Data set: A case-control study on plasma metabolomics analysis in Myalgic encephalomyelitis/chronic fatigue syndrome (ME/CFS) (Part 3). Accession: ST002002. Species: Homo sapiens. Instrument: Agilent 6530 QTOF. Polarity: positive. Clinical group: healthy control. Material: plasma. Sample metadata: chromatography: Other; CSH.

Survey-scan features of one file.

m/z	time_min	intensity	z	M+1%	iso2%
780.551	5.05	2.8e5	1	48	-
790.572	5.05	4.3e4	1	56	-
536.165	5.05	3.1e4	1	51	40
1570.128	5.05	1.5e4	1	67	34
758.568	5.06	9.5e6	1	56	17
1516.127	5.06	1.2e6	1	95	49
1538.109	5.06	8.5e4	1	105	-
1159.328	5.06	1.4e4	2	136	-
781.052	5.06	1.5e4	-	-	-
760.943	5.07	2.4e4	-	-	-
717.589	5.08	2.2e5	1	45	12
1580.103	5.08	3.4e4	1	91	47
1475.149	5.08	2.2e4	1	86	47
838.512	5.11	1.4e4	1	56	47
1542.143	5.11	1.7e5	1	96	50
816.608	5.12	1.7e4	1	59	-
834.599	5.13	3.1e4	1	53	-
740.524	5.13	2.4e4	1	50	-
720.556	5.14	1.4e4	1	52	20
1592.159	5.21	5.1e4	1	97	58
818.604	5.21	3.6e4	1	59	-
788.585	5.22	1.5e4	-	-	-
784.583	5.23	1.9e6	1	52	14
766.573	5.23	2.2e5	1	53	-
1568.159	5.23	1.2e5	1	97	51
806.566	5.23	6.8e4	1	56	-
748.535	5.23	3.7e4	1	54	-
1550.147	5.23	3.2e4	1	99	65
431.385	5.23	2.9e4	1	29	-
864.524	5.23	1.4e4	1	52	56
746.568	5.24	6.8e4	1	50	-
430.379	5.24	3.7e4	-	-	-
796.584	5.26	8.3e4	1	47	16
640.586	5.26	2.4e4	1	44	12
792.588	5.27	6.1e4	1	54	-
211.193	5.31	1.4e5	1	13	-
768.589	5.35	2.1e5	1	50	-
742.573	5.35	1.1e5	1	46	-
213.190	5.35	4.8e4	-	-	-
425.196	5.35	1.7e4	-	-	-
439.212	5.35	1.4e4	1	21	-
225.208	5.35	1.3e5	1	14	32
186.057	5.35	7.1e4	1	15	-
239.224	5.36	4.2e4	1	17	40
794.604	5.39	2.1e5	1	52	17
772.584	5.39	1.7e5	1	49	14
540.533	5.41	3.1e4	1	39	-
1628.193	5.41	1.4e4	1	104	64
724.527	5.42	5.6e4	1	47	14
1668.190	5.43	3.1e4	1	101	65
834.600	5.44	9.0e5	1	52	18
731.605	5.44	4.1e5	1	47	13
856.581	5.44	3.2e4	1	51	20
753.584	5.44	2.0e4	-	-	-
744.589	5.45	9.1e4	1	44	15
1194.814	5.45	7.0e4	1	85	30
750.545	5.45	3.9e4	-	-	-
1264.891	5.45	3.1e4	1	91	37
820.620	5.45	2.7e4	1	57	-
1585.137	5.45	1.9e4	1	101	51
1568.155	5.46	1.7e4	1	101	-
492.423	5.46	1.5e4	1	37	-
751.548	5.47	3.9e4	-	-	-
579.534	5.49	5.1e5	1	41	11
734.569	5.49	3.5e5	1	47	13
478.388	5.49	3.6e4	-	-	-
838.646	5.49	3.4e4	1	54	16
1502.088	5.49	3.0e4	1	92	-
770.601	5.50	5.1e4	1	42	-
780.623	5.50	3.6e4	1	56	-
752.552	5.50	1.8e4	-	-	-
1511.119	5.50	3.7e4	1	87	46
1595.174	5.50	1.5e4	-	-	-
757.620	5.52	1.5e5	1	53	-
1494.142	5.52	3.7e4	1	83	45
1533.113	5.52	2.0e4	1	89	51
1520.159	5.53	4.0e5	1	98	48
798.598	5.53	3.8e4	1	51	16
840.526	5.53	1.6e4	1	55	45
523.881	5.53	1.6e4	1	37	-
818.633	5.53	1.4e4	1	74	-
782.568	5.54	1.5e5	-	-	-
783.591	5.54	7.3e4	-	-	-
1542.144	5.54	2.6e4	1	103	68
1584.129	5.55	1.8e4	1	93	-
760.583	5.56	4.3e6	1	51	14
1570.176	5.57	3.0e5	1	96	-
1592.159	5.57	2.3e4	1	102	-
792.558	5.59	2.1e4	1	47	-
1634.146	5.59	1.7e4	1	88	-
810.599	5.60	3.1e6	1	54	15
832.582	5.60	1.0e5	1	54	-
1620.191	5.61	1.9e5	1	97	58
836.615	5.62	2.1e5	1	57	16
1646.205	5.62	2.9e4	1	100	54
809.649	5.63	4.7e4	-	-	-
1596.189	5.65	1.5e5	1	100	52
610.184	5.65	2.8e4	-	-	-
733.620	5.65	1.9e4	-	-	-
1624.201	5.65	1.4e4	1	44	17
